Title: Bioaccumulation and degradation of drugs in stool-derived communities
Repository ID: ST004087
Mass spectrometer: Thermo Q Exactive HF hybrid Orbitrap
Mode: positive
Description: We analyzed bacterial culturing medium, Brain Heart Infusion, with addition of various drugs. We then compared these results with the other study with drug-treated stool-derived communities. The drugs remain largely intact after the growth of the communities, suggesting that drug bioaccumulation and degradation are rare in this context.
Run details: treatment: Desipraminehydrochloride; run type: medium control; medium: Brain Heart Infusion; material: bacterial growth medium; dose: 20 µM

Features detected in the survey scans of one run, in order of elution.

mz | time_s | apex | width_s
694.414 | 128 | 9.9e5 | 2
287.171 | 128 | 9.0e5 | 2
350.207 | 128 | 8.1e5 | 4
282.181 | 128 | 7.4e5 | 3
69.705 | 128 | 7.0e5 | 4
233.103 | 128 | 6.7e5 | 2
431.232 | 128 | 6.7e5 | 5
447.260 | 128 | 6.2e5 | 8
185.092 | 128 | 5.3e5 | 4
394.234 | 128 | 4.5e5 | 4
685.366 | 128 | 4.5e5 | 2
387.260 | 128 | 4.0e5 | 2
140.090 | 128 | 4.5e6 | 2
304.177 | 128 | 3.6e6 | 2
324.146 | 128 | 3.2e6 | 2
83.050 | 128 | 2.9e6 | 2
207.113 | 128 | 1.2e6 | 3
790.413 | 128 | 9.6e5 | 7
67.547 | 128 | 8.2e5 | 2
544.313 | 128 | 8.1e5 | 3
364.223 | 128 | 6.7e5 | 2
137.071 | 128 | 6.6e5 | 2
67.548 | 128 | 5.6e5 | 3
81.017 | 128 | 5.2e5 | 9
686.399 | 128 | 3.6e5 | 2
224.176 | 129 | 2.2e6 | 2
297.127 | 129 | 2.1e6 | 2
528.249 | 129 | 1.5e6 | 2
754.449 | 129 | 8.2e5 | 2
118.098 | 129 | 7.0e5 | 2
176.082 | 129 | 5.7e5 | 2
266.102 | 129 | 3.6e5 | 2
98.072 | 129 | 3.4e5 | 2
183.113 | 129 | 2.0e6 | 2
202.155 | 129 | 9.5e5 | 3
214.107 | 129 | 8.4e5 | 3
680.398 | 129 | 7.7e5 | 2
238.155 | 129 | 4.4e5 | 4
665.306 | 129 | 4.2e5 | 4
226.107 | 129 | 3.5e5 | 2
293.172 | 129 | 3.3e6 | 2
235.050 | 129 | 2.9e6 | 2
304.166 | 129 | 2.2e6 | 2
257.101 | 129 | 2.2e6 | 2
294.167 | 129 | 1.8e6 | 2
235.141 | 129 | 1.8e6 | 3
229.155 | 129 | 1.5e6 | 5
117.102 | 129 | 1.2e6 | 2
550.335 | 129 | 1.1e6 | 2
399.260 | 129 | 1.1e6 | 5
479.287 | 129 | 9.2e5 | 3
273.074 | 129 | 8.8e5 | 2
346.161 | 129 | 8.7e5 | 2
217.155 | 129 | 8.6e5 | 2
386.276 | 129 | 8.5e5 | 4
673.403 | 129 | 7.5e5 | 2
497.345 | 129 | 7.3e5 | 3
253.118 | 129 | 7.3e5 | 3
413.276 | 129 | 6.3e5 | 5
269.150 | 129 | 5.3e5 | 6
223.144 | 129 | 5.0e5 | 5
546.328 | 129 | 5.0e5 | 3
396.224 | 129 | 4.9e5 | 3
630.363 | 129 | 4.4e5 | 3
414.187 | 129 | 4.4e5 | 4
236.140 | 129 | 4.3e5 | 3
157.134 | 129 | 3.6e5 | 2
420.263 | 129 | 3.5e5 | 2
725.398 | 130 | 3.7e6 | 2
524.344 | 130 | 2.7e6 | 3
326.171 | 130 | 1.4e6 | 7
76.076 | 130 | 1.3e6 | 3
513.268 | 130 | 1.1e6 | 2
549.340 | 130 | 9.0e5 | 2
374.276 | 130 | 6.9e5 | 2
271.140 | 130 | 5.0e5 | 3
758.456 | 130 | 4.2e5 | 2
581.366 | 130 | 1.5e6 | 3
158.096 | 130 | 8.3e5 | 2
126.066 | 130 | 7.9e5 | 3
224.151 | 130 | 5.0e5 | 2
221.103 | 131 | 2.8e6 | 2
386.169 | 131 | 1.8e6 | 2
631.320 | 131 | 1.5e6 | 1
657.397 | 131 | 1.4e6 | 3
282.156 | 131 | 1.2e6 | 3
422.240 | 131 | 1.1e6 | 2
401.276 | 131 | 6.1e5 | 4
196.116 | 131 | 6.0e5 | 6
253.154 | 131 | 5.5e5 | 5
220.108 | 131 | 4.2e5 | 4
314.149 | 131 | 3.7e5 | 3
276.171 | 131 | 4.5e6 | 2
393.236 | 131 | 3.6e6 | 2
360.195 | 131 | 2.8e6 | 8
638.387 | 131 | 1.9e6 | 2
173.129 | 131 | 1.4e6 | 4
225.160 | 131 | 1.3e6 | 2
433.245 | 131 | 8.9e5 | 5
315.192 | 131 | 8.2e5 | 2
602.367 | 131 | 8.1e5 | 3
349.176 | 131 | 7.4e5 | 3
399.273 | 131 | 6.7e5 | 2
243.183 | 131 | 5.2e5 | 2
60.546 | 131 | 5.0e5 | 3
60.547 | 131 | 4.1e5 | 3
498.328 | 131 | 4.1e5 | 3
170.081 | 131 | 4.1e5 | 4
289.223 | 131 | 4.0e5 | 3
436.219 | 131 | 3.9e5 | 2
253.101 | 131 | 3.8e5 | 2
835.492 | 131 | 3.7e5 | 2
229.064 | 132 | 4.1e6 | 3
207.088 | 132 | 3.3e6 | 2
303.106 | 132 | 2.7e6 | 2
153.054 | 132 | 1.7e6 | 2
305.150 | 132 | 1.2e6 | 2
548.258 | 132 | 1.2e6 | 2
210.160 | 132 | 1.1e6 | 2
259.165 | 132 | 1.0e6 | 2
355.161 | 132 | 8.7e5 | 2
414.235 | 132 | 8.6e5 | 2
321.145 | 132 | 7.0e5 | 2
240.123 | 132 | 6.5e5 | 3
170.092 | 132 | 6.1e5 | 2
317.171 | 132 | 5.7e5 | 2
519.293 | 132 | 5.6e5 | 2
419.190 | 132 | 5.6e5 | 2
135.030 | 132 | 5.0e5 | 2
616.381 | 132 | 4.8e5 | 3
228.069 | 132 | 4.0e5 | 2
286.176 | 132 | 3.5e5 | 5
455.262 | 132 | 4.8e6 | 2
213.123 | 132 | 4.1e6 | 3
251.114 | 132 | 3.8e6 | 2
115.087 | 132 | 3.3e6 | 2
185.128 | 132 | 2.5e6 | 2
258.109 | 132 | 1.9e6 | 2
271.165 | 132 | 1.6e6 | 2
376.160 | 132 | 1.5e6 | 2
461.333 | 132 | 1.4e6 | 2
225.087 | 132 | 1.3e6 | 2
378.166 | 132 | 1.2e6 | 2
88.076 | 132 | 1.2e6 | 3
346.234 | 132 | 1.2e6 | 3
268.104 | 132 | 1.1e6 | 2
547.298 | 132 | 9.8e5 | 2
441.223 | 132 | 9.2e5 | 2
182.081 | 132 | 8.7e5 | 2
428.250 | 132 | 8.4e5 | 2
302.171 | 132 | 8.2e5 | 3
210.135 | 132 | 7.1e5 | 2
618.361 | 132 | 6.9e5 | 3
259.129 | 132 | 6.2e5 | 4
99.301 | 132 | 6.1e5 | 2
477.271 | 132 | 5.9e5 | 4
172.956 | 132 | 5.2e5 | 3
441.246 | 132 | 4.8e5 | 2
99.303 | 132 | 4.8e5 | 2
250.119 | 132 | 4.6e5 | 3
62.036 | 132 | 4.5e5 | 2
264.243 | 132 | 4.4e5 | 2
339.166 | 132 | 3.8e5 | 5
210.111 | 132 | 3.4e5 | 5
689.435 | 132 | 3.2e6 | 3
404.133 | 132 | 2.9e6 | 2
604.345 | 132 | 2.0e6 | 2
239.139 | 132 | 1.9e6 | 2
240.171 | 132 | 1.6e6 | 2
209.128 | 132 | 1.5e6 | 2
181.097 | 132 | 1.4e6 | 3
236.176 | 132 | 1.3e6 | 2
140.082 | 132 | 1.2e6 | 2
335.146 | 132 | 1.1e6 | 2
258.134 | 132 | 1.0e6 | 3
185.092 | 132 | 9.4e5 | 2
358.209 | 132 | 8.8e5 | 2
232.168 | 132 | 7.6e5 | 5
145.134 | 132 | 6.7e5 | 2
379.198 | 132 | 6.1e5 | 2
351.202 | 132 | 6.1e5 | 2
136.062 | 132 | 5.5e5 | 5
720.382 | 132 | 5.3e5 | 3
232.129 | 132 | 5.3e5 | 3
415.219 | 132 | 4.8e5 | 3
298.228 | 132 | 4.6e5 | 2
266.114 | 132 | 4.3e5 | 2
322.139 | 132 | 4.3e5 | 2
373.245 | 132 | 4.1e5 | 4
484.277 | 132 | 3.8e5 | 3
392.218 | 132 | 3.8e5 | 2
314.207 | 132 | 3.8e5 | 2
255.080 | 132 | 3.7e5 | 2
243.134 | 132 | 3.6e5 | 5
553.299 | 132 | 3.4e5 | 6
282.181 | 132 | 3.3e5 | 3
358.143 | 133 | 2.3e6 | 4
235.075 | 133 | 1.9e6 | 2
225.123 | 133 | 1.4e6 | 3
429.234 | 133 | 9.7e5 | 2
484.313 | 133 | 9.6e5 | 3
279.668 | 133 | 7.5e5 | 2
264.146 | 133 | 7.1e5 | 4
236.059 | 133 | 6.2e5 | 2
123.055 | 133 | 5.0e5 | 6
199.108 | 133 | 4.9e5 | 5
273.156 | 133 | 4.8e5 | 2
483.287 | 133 | 4.7e5 | 3
132.572 | 133 | 4.5e5 | 2
368.218 | 133 | 4.1e5 | 4
183.076 | 133 | 3.9e5 | 2
228.142 | 133 | 3.6e5 | 3
132.575 | 133 | 3.6e5 | 2
344.182 | 133 | 2.7e6 | 2
345.221 | 133 | 1.4e6 | 2
317.182 | 133 | 1.0e6 | 3
203.129 | 133 | 9.2e5 | 2
193.097 | 133 | 6.3e5 | 3
653.339 | 133 | 5.0e5 | 3
265.652 | 133 | 4.4e5 | 2
291.134 | 133 | 3.4e5 | 2
338.182 | 134 | 2.2e6 | 2
419.232 | 134 | 2.1e6 | 2
233.103 | 134 | 2.1e6 | 2
228.123 | 134 | 7.8e5 | 2
162.076 | 134 | 7.6e5 | 3
257.150 | 134 | 4.9e5 | 4
171.113 | 134 | 4.8e5 | 7
303.211 | 134 | 4.8e5 | 3
257.173 | 134 | 4.7e5 | 2
189.123 | 134 | 3.5e5 | 3
343.188 | 134 | 3.3e6 | 2
329.150 | 134 | 1.2e6 | 2
474.235 | 134 | 1.0e6 | 2
719.057 | 134 | 5.1e5 | 2
340.047 | 134 | 4.3e5 | 3
338.050 | 134 | 4.0e5 | 2
444.057 | 134 | 3.9e5 | 2
499.058 | 134 | 3.5e5 | 2
63.539 | 134 | 3.8e6 | 2
713.067 | 134 | 3.3e6 | 3
711.070 | 134 | 2.8e6 | 2
717.061 | 134 | 1.5e6 | 2
709.073 | 134 | 1.4e6 | 3
279.098 | 134 | 1.2e6 | 2
226.118 | 134 | 6.0e5 | 2
334.140 | 134 | 5.5e5 | 3
501.054 | 134 | 4.7e5 | 2
445.302 | 134 | 4.4e5 | 2
446.054 | 134 | 4.2e5 | 2
136.076 | 134 | 4.1e5 | 6
281.113 | 134 | 3.4e5 | 2
132.066 | 135 | 2.7e6 | 2
247.108 | 135 | 2.5e6 | 2
202.082 | 135 | 2.2e6 | 2
146.081 | 135 | 1.4e6 | 2
63.790 | 135 | 6.8e5 | 2
229.083 | 135 | 6.6e5 | 2
160.108 | 135 | 2.6e6 | 2
375.191 | 135 | 1.4e6 | 2
332.127 | 135 | 6.9e5 | 2
371.192 | 135 | 6.5e5 | 2
213.087 | 135 | 3.4e5 | 2
273.192 | 136 | 2.2e6 | 2
199.071 | 136 | 1.4e6 | 3
159.124 | 136 | 1.3e6 | 2
490.276 | 136 | 1.3e6 | 4
336.192 | 136 | 1.1e6 | 4
157.108 | 136 | 1.1e6 | 3
288.156 | 136 | 9.3e5 | 2
321.156 | 136 | 7.7e5 | 1
130.050 | 136 | 7.1e5 | 4
186.124 | 136 | 6.4e5 | 2
249.124 | 136 | 6.3e5 | 1
354.145 | 136 | 3.6e5 | 2
141.102 | 136 | 4.2e6 | 2
216.098 | 136 | 3.5e6 | 3
227.139 | 136 | 3.5e6 | 3
287.172 | 136 | 1.9e6 | 2
196.097 | 136 | 1.7e6 | 3
210.101 | 136 | 1.5e6 | 1
84.912 | 136 | 1.3e6 | 3
182.985 | 136 | 8.7e5 | 3
189.113 | 136 | 8.1e5 | 1
110.072 | 136 | 7.7e5 | 1
253.030 | 136 | 6.8e5 | 2
201.124 | 136 | 6.5e5 | 2
223.107 | 136 | 5.1e5 | 2
618.359 | 136 | 4.9e5 | 1
86.909 | 136 | 4.5e5 | 3
180.102 | 136 | 4.2e5 | 2
212.140 | 136 | 3.7e5 | 2
260.143 | 136 | 3.9e6 | 2
84.081 | 136 | 2.9e6 | 2
477.238 | 136 | 1.6e6 | 3
417.216 | 136 | 8.2e5 | 5
213.160 | 136 | 6.8e5 | 6
553.334 | 137 | 2.2e6 | 5
145.108 | 137 | 2.1e6 | 2
332.218 | 137 | 1.7e6 | 3
96.310 | 137 | 1.3e6 | 2
269.126 | 137 | 1.2e6 | 2
96.312 | 137 | 9.7e5 | 2
354.941 | 137 | 9.2e5 | 1
272.160 | 137 | 6.9e5 | 2
146.060 | 137 | 4.3e6 | 2
499.199 | 137 | 4.1e6 | 2
144.081 | 137 | 3.8e6 | 2
130.065 | 137 | 3.4e6 | 3
159.092 | 137 | 3.0e6 | 2
91.055 | 137 | 3.0e6 | 2
132.081 | 137 | 2.1e6 | 2
409.187 | 137 | 1.7e6 | 1
591.290 | 137 | 1.7e6 | 5
206.095 | 137 | 1.6e6 | 2
166.687 | 137 | 1.6e6 | 1
165.488 | 137 | 1.6e6 | 2
77.039 | 137 | 1.5e6 | 1
192.096 | 137 | 1.3e6 | 2
114.893 | 137 | 1.1e6 | 3
537.155 | 137 | 1.1e6 | 1
170.060 | 137 | 1.0e6 | 1
119.073 | 137 | 9.9e5 | 1
117.058 | 137 | 7.6e5 | 1
105.070 | 137 | 7.2e5 | 2
297.132 | 137 | 6.6e5 | 2
484.044 | 137 | 2.4e6 | 1
664.191 | 137 | 2.3e6 | 1
121.078 | 137 | 1.9e6 | 2
190.086 | 137 | 1.5e6 | 2
207.113 | 137 | 1.2e6 | 2
602.365 | 137 | 1.0e6 | 3
317.928 | 137 | 9.3e5 | 1
353.137 | 137 | 9.3e5 | 2
93.070 | 137 | 9.2e5 | 2
112.896 | 138 | 4.1e6 | 3
457.196 | 138 | 3.8e6 | 2
252.046 | 138 | 2.4e6 | 3
433.245 | 138 | 2.2e6 | 3
528.995 | 138 | 2.0e6 | 2
244.093 | 138 | 1.8e6 | 3
315.931 | 138 | 1.5e6 | 2
112.051 | 138 | 1.3e6 | 2
146.165 | 138 | 1.2e6 | 6
60.499 | 138 | 7.6e5 | 2
60.500 | 138 | 6.4e5 | 2
325.959 | 138 | 4.4e6 | 2
409.921 | 138 | 4.3e6 | 2
282.049 | 138 | 3.3e6 | 3
124.923 | 138 | 2.0e6 | 2
404.135 | 138 | 1.9e6 | 3
437.216 | 138 | 1.5e6 | 4
471.201 | 138 | 1.4e6 | 3
114.091 | 138 | 1.3e6 | 6
545.118 | 138 | 1.1e6 | 2
117.102 | 138 | 9.7e5 | 2
290.847 | 139 | 4.4e6 | 3
131.118 | 139 | 4.1e6 | 2
206.886 | 139 | 3.2e6 | 3
411.049 | 139 | 2.5e6 | 2
331.117 | 139 | 1.4e6 | 2
411.919 | 139 | 1.1e6 | 2
302.150 | 139 | 9.7e5 | 4
293.973 | 139 | 1.8e6 | 2
132.528 | 139 | 1.6e6 | 4
292.845 | 139 | 1.6e6 | 2
427.219 | 139 | 1.6e6 | 3
377.934 | 139 | 1.6e6 | 2
131.678 | 139 | 1.5e6 | 3
403.149 | 139 | 1.0e6 | 2
201.089 | 139 | 9.9e5 | 4
543.859 | 139 | 9.3e5 | 2
249.127 | 139 | 8.3e5 | 2
554.337 | 139 | 8.0e5 | 6
79.990 | 139 | 6.6e5 | 4
173.129 | 139 | 2.4e6 | 3
461.026 | 139 | 1.6e6 | 2
459.898 | 139 | 1.5e6 | 2
465.175 | 139 | 1.3e6 | 2
75.032 | 139 | 6.5e5 | 2
441.234 | 139 | 5.2e5 | 2
265.112 | 140 | 3.4e6 | 3
399.260 | 140 | 1.6e6 | 7
301.095 | 140 | 1.4e6 | 5
345.184 | 140 | 9.9e5 | 2
558.313 | 140 | 6.3e5 | 2
442.266 | 140 | 5.0e5 | 3
209.128 | 140 | 3.0e6 | 2
524.308 | 140 | 1.8e6 | 3
242.161 | 140 | 1.8e6 | 4
431.232 | 140 | 1.4e6 | 4
195.160 | 140 | 1.3e6 | 3
227.152 | 140 | 1.3e6 | 2
264.111 | 140 | 1.1e6 | 3
548.307 | 140 | 8.7e5 | 3
728.406 | 140 | 6.1e5 | 4
300.042 | 141 | 2.1e6 | 2
305.066 | 141 | 1.7e6 | 2
332.218 | 141 | 1.6e6 | 3
656.215 | 141 | 8.0e5 | 2
